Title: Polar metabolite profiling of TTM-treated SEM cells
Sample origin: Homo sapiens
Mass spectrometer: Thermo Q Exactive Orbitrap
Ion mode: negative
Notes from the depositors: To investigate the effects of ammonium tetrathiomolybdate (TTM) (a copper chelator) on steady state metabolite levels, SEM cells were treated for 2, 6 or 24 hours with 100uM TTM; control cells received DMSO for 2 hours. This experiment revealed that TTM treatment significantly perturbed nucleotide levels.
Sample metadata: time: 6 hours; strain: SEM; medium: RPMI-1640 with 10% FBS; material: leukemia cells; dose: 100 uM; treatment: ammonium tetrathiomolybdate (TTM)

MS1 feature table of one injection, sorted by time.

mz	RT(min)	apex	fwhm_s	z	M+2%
792.242	18.65	3.0e5	22	2	-
873.713	18.65	2.8e5	9	-	-
944.022	18.65	2.7e5	21	-	-
122.024	18.65	2.3e5	8	-	-
150.962	18.67	1.1e6	32	-	-
162.972	18.67	2.3e5	9	-	-
951.190	18.67	2.2e5	7	-	-
560.817	18.69	3.6e5	15	-	-
122.962	18.71	3.0e5	9	-	-
100.989	18.75	2.5e5	18	-	-
199.982	18.77	2.8e5	8	-	-
122.963	18.80	2.3e5	10	-	-
82.975	18.84	2.5e5	9	-	-
746.745	18.86	3.1e5	7	-	-
567.801	18.86	3.1e5	12	-	-
832.711	18.86	2.2e5	7	-	-
375.868	18.88	6.6e5	12	-	-
693.763	18.88	4.4e5	8	-	-
673.768	18.88	3.8e5	8	-	-
620.784	18.88	3.7e5	9	-	-
640.780	18.88	3.2e5	8	-	-
726.748	18.88	2.3e5	8	-	-
799.727	18.88	2.0e5	10	-	-
779.731	18.88	2.0e5	9	-	-
522.805	18.90	9.8e5	14	-	-
408.854	18.90	9.2e5	9	-	-
355.872	18.92	7.7e5	10	1	-
562.799	18.92	6.1e5	13	-	-
628.771	18.94	8.6e5	9	1	-
106.041	18.94	8.4e5	7	-	-
840.702	18.94	6.0e5	8	1	-
109.040	18.94	5.5e5	5	-	-
734.736	18.94	4.8e5	9	-	-
946.667	18.94	3.4e5	10	-	-
681.754	18.94	2.5e5	7	-	-
648.766	18.94	2.3e5	9	-	-
456.833	18.96	1.6e6	15	1	8
856.675	18.96	2.8e5	8	-	-
95.985	18.98	1.9e6	6	-	-
284.898	18.98	5.9e5	20	-	-
352.867	18.98	3.6e5	14	-	-
359.870	18.98	3.2e5	14	-	-
160.949	19.00	2.3e6	6	-	-
578.772	19.00	3.5e5	14	-	-
363.859	19.00	3.2e5	12	-	-
750.711	19.00	2.8e5	12	-	-
383.855	19.00	2.6e5	9	-	-
538.779	19.02	6.7e5	18	-	-
644.745	19.02	4.3e5	10	1	-
293.898	19.02	4.3e5	17	-	-
766.685	19.02	2.2e5	15	-	-
366.844	19.04	3.1e6	19	-	-
432.815	19.04	2.3e6	19	1	15
472.807	19.04	1.0e6	19	-	-
288.895	19.04	5.5e5	21	-	-
206.928	19.04	3.7e5	22	-	-
205.916	19.04	3.4e5	22	-	-
253.905	19.04	3.4e5	22	-	-
272.900	19.04	3.3e5	22	-	-
285.932	19.04	3.3e5	16	-	-
309.872	19.04	2.5e5	20	-	-
288.874	19.04	2.0e5	20	-	-
161.957	19.06	5.5e5	22	-	-
187.934	19.06	4.6e5	23	-	-
368.841	19.06	4.1e5	23	-	-
424.828	19.06	3.4e5	18	1	-
594.746	19.06	3.2e5	15	-	-
286.917	19.06	3.1e5	31	-	-
888.623	19.06	2.2e5	12	-	-
371.846	19.06	2.0e5	16	1	-
554.754	19.07	5.2e5	29	-	-
220.944	19.07	3.1e5	22	-	-
660.719	19.07	2.9e5	16	1	-
488.781	19.09	6.6e5	28	-	-
222.923	19.09	2.5e5	19	-	-
269.879	19.09	2.4e5	20	-	-
144.975	19.11	2.8e6	22	-	-
72.970	19.11	2.0e6	24	-	-
382.817	19.11	1.5e6	19	1	22
448.789	19.11	1.4e6	25	1	22
200.941	19.11	1.3e6	25	-	-
194.908	19.11	1.1e6	20	-	-
206.911	19.11	1.1e6	22	-	-
118.957	19.11	8.8e5	26	-	-
156.952	19.11	6.9e5	26	-	-
304.869	19.11	4.7e5	18	-	-
320.843	19.11	2.9e5	19	-	-
166.936	19.11	2.7e5	21	-	-
676.694	19.11	2.2e5	28	-	-
200.903	19.11	2.2e5	19	-	-
342.825	19.13	2.1e6	19	1	23
276.853	19.13	1.9e6	18	1	21
236.861	19.13	1.8e6	18	-	-
198.905	19.13	1.4e6	20	-	-
154.915	19.13	7.3e5	19	-	-
141.973	19.13	3.9e5	24	-	-
570.728	19.13	3.3e5	28	-	-
464.763	19.15	6.0e5	20	-	-
358.799	19.15	4.6e5	16	-	-
504.755	19.15	3.3e5	25	-	-
97.984	19.15	3.1e5	22	-	-
440.802	19.15	2.0e5	28	-	-
106.041	19.17	5.7e5	9	-	-
398.791	19.17	5.3e5	20	-	-
119.001	19.19	3.7e5	27	-	-
782.659	19.19	2.2e5	19	-	-
162.947	19.21	3.8e5	27	-	-
238.859	19.21	3.7e5	18	-	-
106.041	19.39	8.3e5	5	-	-
109.040	19.39	6.3e5	6	-	-
83.025	19.39	2.4e5	7	-	-
122.036	19.39	2.3e5	5	-	-
148.051	19.39	2.3e5	5	-	-
136.051	19.39	2.3e5	5	-	-
132.056	19.39	1.9e5	5	-	-
106.041	19.77	5.5e5	5	-	-
172.958	19.83	1.8e6	24	-	-
106.996	19.83	9.1e5	5	-	-
123.999	19.83	5.1e5	5	-	-
333.018	19.83	4.8e5	6	-	-
335.016	19.83	4.3e5	7	-	-
199.982	19.83	2.9e5	5	-	-
289.028	19.83	2.2e5	7	-	-
